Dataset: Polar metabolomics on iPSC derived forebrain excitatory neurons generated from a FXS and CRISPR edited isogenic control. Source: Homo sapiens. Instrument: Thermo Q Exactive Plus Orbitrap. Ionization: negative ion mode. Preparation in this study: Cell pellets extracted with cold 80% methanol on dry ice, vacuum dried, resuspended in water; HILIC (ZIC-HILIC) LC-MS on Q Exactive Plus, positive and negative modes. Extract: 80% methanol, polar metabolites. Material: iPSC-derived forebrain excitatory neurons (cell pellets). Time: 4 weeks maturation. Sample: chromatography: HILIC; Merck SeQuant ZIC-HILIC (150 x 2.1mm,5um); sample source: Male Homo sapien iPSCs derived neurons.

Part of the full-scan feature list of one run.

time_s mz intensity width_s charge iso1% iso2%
177 206.068 4.8e4 12 - - -
177 180.041 4.6e4 17 - - -
179 115.003 7.1e4 35 - - -
179 163.112 6.9e4 35 - - -
179 170.071 6.4e4 38 - - -
179 164.057 6.3e4 13 - - -
179 109.003 5.9e4 19 - - -
179 216.052 5.6e4 12 - - -
179 121.003 5.4e4 26 - - -
179 217.109 5.4e4 25 - - -
179 107.060 4.7e4 9 - - -
179 113.023 4.0e4 19 - - -
180 158.054 1.2e5 49 - - -
180 153.030 1.1e5 82 - - -
180 154.061 1.1e5 39 - - -
180 123.066 8.7e4 28 - - -
180 249.089 8.6e4 46 - - -
180 217.084 7.4e4 23 - - -
180 141.020 6.8e4 10 - - -
180 124.039 6.5e4 33 - - -
180 192.066 6.3e4 43 - - -
180 134.894 6.2e4 25 - - -
180 119.048 5.7e4 22 - - -
180 171.030 5.4e4 17 - - -
180 176.093 5.4e4 30 - - -
180 175.098 5.3e4 17 - - -
180 270.111 5.2e4 13 - - -
180 190.081 5.0e4 10 - - -
180 127.014 4.6e4 10 - - -
180 292.132 4.5e4 4 - - -
180 224.057 4.2e4 19 - - -
180 185.154 3.7e4 6 - - -
180 234.063 3.5e4 4 - - -
180 85.998 3.5e4 6 - - -
180 229.092 3.4e4 4 - - -
180 147.075 3.4e4 7 - - -
182 194.104 2.3e5 19 - - -
182 192.990 7.3e4 20 - - -
182 158.081 5.5e4 27 - - -
183 132.048 5.3e4 13 - - -
184 189.041 8.1e4 43 - - -
184 174.086 5.6e4 17 - - -
184 90.970 5.2e4 9 - - -
184 83.032 5.1e4 12 - - -
184 188.082 4.6e4 10 - - -
184 103.998 4.3e4 10 - - -
184 188.046 3.8e4 6 - - -
184 120.032 3.5e4 6 - - -
184 107.031 3.2e4 9 - - -
186 420.069 1.4e5 48 - - -
186 97.065 1.3e5 27 - - -
186 79.956 7.1e4 14 - - -
186 215.068 6.6e4 30 - - -
186 137.054 6.4e4 22 - - -
186 146.965 6.3e4 13 - - -
186 137.939 5.4e4 26 - - -
186 215.105 5.3e4 26 - - -
186 125.071 4.6e4 13 - - -
186 241.072 4.5e4 10 - - -
186 129.045 4.0e4 6 - - -
186 204.052 3.7e4 9 - - -
186 232.120 3.6e4 4 - - -
187 460.062 5.6e4 45 1 16 -
187 127.075 5.2e4 13 - - -
187 95.979 4.9e4 20 - - -
189 185.154 5.8e4 6 - - -
190 206.046 6.4e4 26 - - -
190 133.991 6.2e4 7 - - -
190 194.056 4.1e4 10 - - -
190 167.107 3.5e4 6 - - -
192 152.001 9.4e4 35 - - -
192 131.060 6.4e4 39 - - -
192 176.065 5.5e4 35 - - -
192 217.109 5.1e4 6 - - -
192 795.560 5.0e4 7 - - -
192 206.068 4.7e4 9 - - -
192 208.062 4.4e4 7 - - -
192 103.029 4.2e4 13 - - -
192 307.166 3.7e4 4 - - -
193 135.011 2.3e5 16 - - -
193 126.981 8.6e4 6 - - -
193 165.091 7.9e4 101 - - -
193 162.959 6.1e4 28 - - -
193 136.998 5.3e4 9 - - -
193 255.088 4.0e4 9 - - -
193 269.104 3.3e4 4 - - -
193 239.093 3.2e4 4 - - -
195 375.031 7.3e4 19 - - -
196 120.995 2.0e5 42 - - -
196 176.020 7.9e4 7 - - -
196 163.112 5.1e4 6 - - -
196 280.132 4.9e4 10 - - -
196 248.973 4.2e4 4 - - -
197 126.927 1.5e5 11 - - -
197 133.065 1.3e5 333 - - -
197 70.945 1.2e5 14 - - -
197 170.046 1.2e5 162 - - -
197 190.054 1.0e5 30 - - -
197 126.924 1.0e5 9 - - -
197 128.941 9.7e4 10 - - -
197 189.089 9.2e4 32 - - -
197 220.084 8.5e4 10 - - -
197 197.057 7.5e4 39 - - -
197 88.039 5.7e4 50 - - -
197 245.116 4.5e4 9 - - -
197 268.132 4.2e4 4 - - -
197 223.134 3.3e4 4 - - -
197 267.112 3.3e4 4 - - -
197 220.101 3.1e4 4 - - -
199 72.942 1.7e5 11 - - -
199 128.924 1.4e5 11 - - -
199 251.105 1.2e5 9 - - -
199 217.073 1.1e5 85 - - -
199 212.057 1.1e5 48 - - -
199 254.879 9.8e4 11 - - -
199 352.041 9.3e4 15 - - -
199 180.077 8.4e4 13 - - -
199 164.065 7.5e4 7 - - -
199 113.023 5.7e4 10 - - -
199 300.122 4.5e4 6 - - -
199 295.119 3.4e4 4 - - -
199 276.861 3.3e4 9 - - -
199 268.120 3.1e4 4 - - -
200 101.060 1.9e5 418 - - -
200 256.876 1.8e5 9 - - -
200 97.003 1.5e5 13 - - -
200 177.041 1.5e5 42 - - -
200 128.979 1.4e5 10 - - -
200 135.019 1.4e5 124 - - -
200 94.040 1.4e5 13 - - -
200 126.019 1.3e5 14 - - -
200 119.035 1.2e5 14 - - -
200 149.082 1.0e5 56 - - -
200 100.998 1.0e5 11 - - -
200 258.873 9.8e4 6 - - -
200 128.945 9.7e4 9 - - -
200 187.081 9.1e4 20 - - -
200 116.034 8.6e4 10 - - -
200 154.086 8.4e4 7 - - -
200 79.956 8.2e4 7 - - -
200 151.070 7.2e4 14 - - -
200 126.030 7.2e4 11 - - -
200 152.082 6.4e4 7 - - -
200 259.095 5.2e4 32 - - -
200 231.052 4.6e4 4 - - -
202 72.992 2.1e5 17 - - -
202 213.078 1.5e5 226 - - -
202 128.885 1.2e5 16 - - -
202 119.043 1.2e5 127 - - -
202 123.030 9.6e4 12 - - -
202 282.111 7.4e4 92 - - -
202 258.100 7.3e4 4 - - -
202 215.068 7.3e4 16 - - -
202 141.020 7.3e4 10 - - -
202 231.100 7.2e4 6 - - -
202 155.045 5.3e4 10 - - -
202 308.127 5.2e4 4 - - -
202 226.092 5.2e4 13 - - -
202 296.127 5.1e4 51 - - -
202 284.127 4.9e4 4 - - -
202 145.059 4.7e4 7 - - -
202 271.132 4.7e4 7 - - -
202 240.108 3.9e4 4 - - -
202 283.131 3.6e4 9 - - -
202 262.085 3.6e4 4 - - -
202 229.092 3.5e4 4 - - -
202 258.111 3.4e4 4 - - -
203 126.889 1.9e5 14 - - -
203 152.985 7.0e4 13 - - -
203 96.968 6.4e4 9 - - -
203 139.014 6.2e4 11 - - -
203 236.125 4.1e4 4 - - -
203 278.858 4.0e4 11 - - -
203 357.062 3.4e4 14 - - -
205 79.029 1.5e5 13 - - -
205 115.014 1.4e5 12 - - -
205 135.038 1.1e5 69 - - -
205 244.084 8.7e4 19 - - -
205 128.946 7.2e4 6 - - -
205 176.093 6.5e4 39 - - -
205 201.041 5.8e4 42 - - -
205 242.068 5.8e4 25 - - -
205 127.014 5.3e4 7 - - -
205 228.052 4.2e4 11 - - -
205 221.068 4.1e4 4 - - -
205 245.079 3.8e4 6 - - -
206 206.068 6.0e4 33 - - -
206 168.077 5.5e4 9 - - -
206 84.044 4.5e4 6 - - -
206 103.029 4.4e4 7 - - -
206 224.068 4.3e4 4 - - -
206 96.044 4.1e4 9 - - -
206 217.109 3.6e4 10 - - -
206 205.109 3.4e4 7 - - -
208 82.942 1.0e5 7 - - -
208 124.990 5.4e4 9 - - -
209 100.984 9.2e4 16 - - -
209 140.071 3.3e4 6 - - -
210 117.020 2.0e5 6 - - -
210 99.007 1.5e5 20 - - -
210 111.044 7.4e4 20 - - -
210 186.113 7.1e4 16 - - -
210 123.038 4.8e4 6 - - -
212 137.940 4.7e4 36 - - -
212 220.101 4.5e4 4 - - -
212 199.098 4.5e4 7 - - -
213 80.010 3.2e4 7 - - -
215 117.055 9.7e4 29 - - -
215 182.963 9.4e4 199 - - -
215 206.046 8.6e4 97 - - -
215 71.012 6.2e4 26 - - -
215 163.112 5.6e4 19 - - -
215 211.097 5.1e4 12 - - -
215 194.905 4.9e4 9 - - -
215 94.037 3.7e4 13 - - -
215 190.081 3.2e4 6 - - -
216 208.065 1.5e5 22 - - -
216 185.111 8.4e4 256 - - -
216 155.045 5.6e4 28 - - -
216 165.018 5.3e4 52 - - -
218 171.102 7.6e4 149 - - -
218 185.154 4.7e4 10 - - -
218 820.571 4.5e4 12 - - -
219 201.089 1.5e5 71 - - -
219 182.046 1.5e5 168 - - -
219 79.029 1.1e5 25 - - -
219 117.045 9.9e4 67 - - -
219 106.043 9.5e4 15 - - -
219 131.043 9.1e4 113 - - -
219 106.037 7.8e4 7 - - -
219 207.088 7.6e4 109 - - -
219 126.030 6.5e4 13 - - -
219 124.014 6.5e4 14 - - -
219 152.082 6.4e4 39 - - -
219 186.067 6.2e4 30 - - -
219 241.121 6.2e4 5 - - -
219 141.030 6.1e4 17 - - -
219 226.084 6.0e4 32 - - -
219 186.041 6.0e4 30 - - -
219 199.081 5.6e4 30 - - -
219 76.987 5.5e4 17 - - -
219 294.111 5.2e4 91 - - -
219 139.061 4.9e4 26 - - -
219 125.071 4.8e4 16 - - -
219 215.105 4.8e4 38 - - -
219 95.979 4.6e4 28 - - -
219 168.077 4.5e4 19 - - -
219 204.052 4.3e4 23 - - -
219 192.041 4.2e4 19 - - -
219 178.081 3.8e4 6 - - -
219 171.030 3.8e4 12 - - -
219 229.092 3.6e4 4 - - -
221 238.109 1.2e5 83 - - -
221 149.035 1.1e5 166 - - -
221 214.109 7.5e4 26 - - -
221 149.071 7.1e4 19 - - -
221 137.054 6.5e4 48 - - -
221 195.067 6.1e4 17 - - -
221 119.048 5.7e4 12 - - -
221 179.093 5.5e4 9 - - -
221 153.066 5.2e4 39 - - -
221 216.052 4.8e4 22 - - -
221 99.055 4.6e4 9 - - -
221 127.014 4.5e4 7 - - -
221 160.087 4.3e4 7 - - -
221 85.039 4.2e4 9 - - -
221 163.025 4.1e4 12 - - -
221 194.056 3.8e4 12 - - -
221 151.014 3.7e4 17 - - -
221 203.076 3.7e4 6 - - -
221 167.045 3.2e4 6 - - -
223 93.044 1.4e5 29 - - -
223 154.025 4.2e4 10 - - -
223 93.019 4.1e4 13 - - -
223 156.066 3.7e4 6 - - -
225 115.002 9.5e4 117 - - -
226 124.039 4.7e4 39 - - -
228 170.072 6.2e4 30 - - -
228 214.109 6.1e4 17 - - -
228 178.081 4.3e4 12 - - -
228 211.062 3.9e4 6 - - -
228 173.065 3.7e4 7 - - -
228 198.041 3.7e4 6 - - -
229 117.020 2.1e5 9 - - -
229 106.044 7.3e4 10 - - -
229 120.032 6.0e4 22 - - -
229 113.023 4.9e4 26 - - -
229 174.030 4.7e4 30 - - -
229 192.088 4.6e4 17 - - -
229 129.045 4.4e4 23 - - -
229 175.098 4.4e4 19 - - -
229 163.070 4.2e4 20 - - -
229 107.031 3.7e4 12 - - -
229 124.059 3.5e4 10 - - -
231 109.003 6.5e4 33 - - -
231 124.014 6.1e4 12 - - -
231 119.070 5.5e4 13 - - -
231 127.039 5.4e4 23 - - -
231 162.041 5.3e4 7 - - -
231 110.071 4.6e4 13 - - -
231 160.087 4.3e4 20 - - -
231 127.014 4.0e4 7 - - -
231 93.027 4.0e4 15 - - -
231 204.077 3.6e4 6 - - -
231 163.025 3.6e4 9 - - -
231 117.928 3.4e4 13 - - -
231 179.093 3.3e4 10 - - -
231 224.068 3.2e4 4 - - -
232 157.086 6.6e4 33 - - -
232 239.068 6.0e4 58 - - -
232 225.078 4.3e4 4 - - -
232 158.081 3.7e4 14 - - -
232 156.031 3.7e4 12 - - -
232 221.068 3.5e4 6 - - -
234 150.055 1.7e5 17 - - -
234 138.055 4.8e4 19 - - -
234 174.086 4.4e4 22 - - -
234 188.046 3.8e4 7 - - -
234 217.109 3.7e4 17 - - -
235 127.075 3.9e4 10 - - -
235 188.065 3.8e4 6 - - -
235 220.101 3.7e4 4 - - -
237 163.112 4.9e4 26 - - -
237 119.048 4.9e4 14 - - -
237 72.008 4.8e4 30 - - -
237 164.057 4.4e4 6 - - -
237 198.041 3.8e4 7 - - -
237 211.062 3.6e4 6 - - -
238 224.104 1.8e5 24 1 13 -
238 148.014 4.1e4 10 - - -
238 94.037 3.6e4 9 - - -
238 77.013 3.2e4 6 - - -
239 155.070 7.2e4 16 - - -
239 144.066 6.1e4 26 - - -
239 794.556 3.9e4 12 - - -
241 164.890 4.8e4 22 - - -
241 95.979 4.1e4 7 - - -
242 134.054 8.9e4 48 - - -
242 214.092 4.5e4 7 - - -
242 185.070 4.5e4 9 - - -
242 269.080 3.3e4 4 - - -
244 136.998 5.8e4 67 - - -
245 136.990 1.6e5 16 - - -
245 195.067 8.3e4 29 - - -
245 312.011 5.9e4 65 - - -
245 163.025 5.0e4 13 - - -
245 171.030 4.5e4 20 - - -
247 117.020 2.0e5 16 - - -
247 144.019 1.1e5 168 - - -
247 106.043 7.7e4 12 - - -
247 149.071 6.2e4 54 - - -
247 189.089 6.2e4 38 - - -
247 170.072 6.0e4 25 - - -
247 186.067 4.5e4 22 - - -
247 175.025 4.2e4 16 - - -
247 188.939 4.1e4 9 - - -
247 107.031 3.8e4 15 - - -
247 112.003 3.7e4 7 - - -
247 167.045 3.3e4 6 - - -
248 176.093 4.3e4 10 - - -
250 174.030 4.0e4 9 - - -
251 107.037 1.8e5 6 - - -
251 92.013 5.7e4 16 - - -
251 123.038 5.2e4 16 - - -
251 201.041 4.4e4 9 - - -
251 83.032 4.3e4 10 - - -
251 194.056 4.1e4 23 - - -
251 136.039 3.9e4 16 - - -
251 113.023 3.9e4 6 - - -
251 162.041 3.8e4 6 - - -
252 115.039 1.5e5 38 - - -
252 100.998 8.8e4 41 - - -
252 168.049 6.6e4 125 - - -
252 109.051 6.0e4 17 - - -
252 107.060 5.5e4 39 - - -
252 164.057 5.2e4 17 - - -
252 215.105 5.2e4 15 - - -
252 188.046 4.5e4 9 - - -
252 179.093 4.2e4 13 - - -
252 112.014 3.8e4 13 - - -
254 136.014 9.5e4 84 - - -
254 228.932 9.0e4 83 - - -
254 103.039 8.3e4 23 - - -
254 151.070 6.2e4 20 - - -
254 155.045 6.1e4 26 - - -
254 188.082 5.7e4 49 - - -
254 72.008 5.6e4 19 - - -
254 186.041 5.5e4 19 - - -
254 208.062 5.5e4 17 - - -
254 141.020 4.9e4 19 - - -
254 119.048 4.5e4 13 - - -
254 153.066 4.2e4 13 - - -
254 175.098 3.8e4 19 - - -
254 151.014 3.6e4 7 - - -
254 268.925 3.6e4 12 - - -
255 122.975 1.7e5 148 - - -
255 147.055 9.1e4 78 - - -
255 106.048 7.6e4 67 - - -
255 137.071 6.6e4 48 - - -
255 84.044 5.2e4 49 - - -
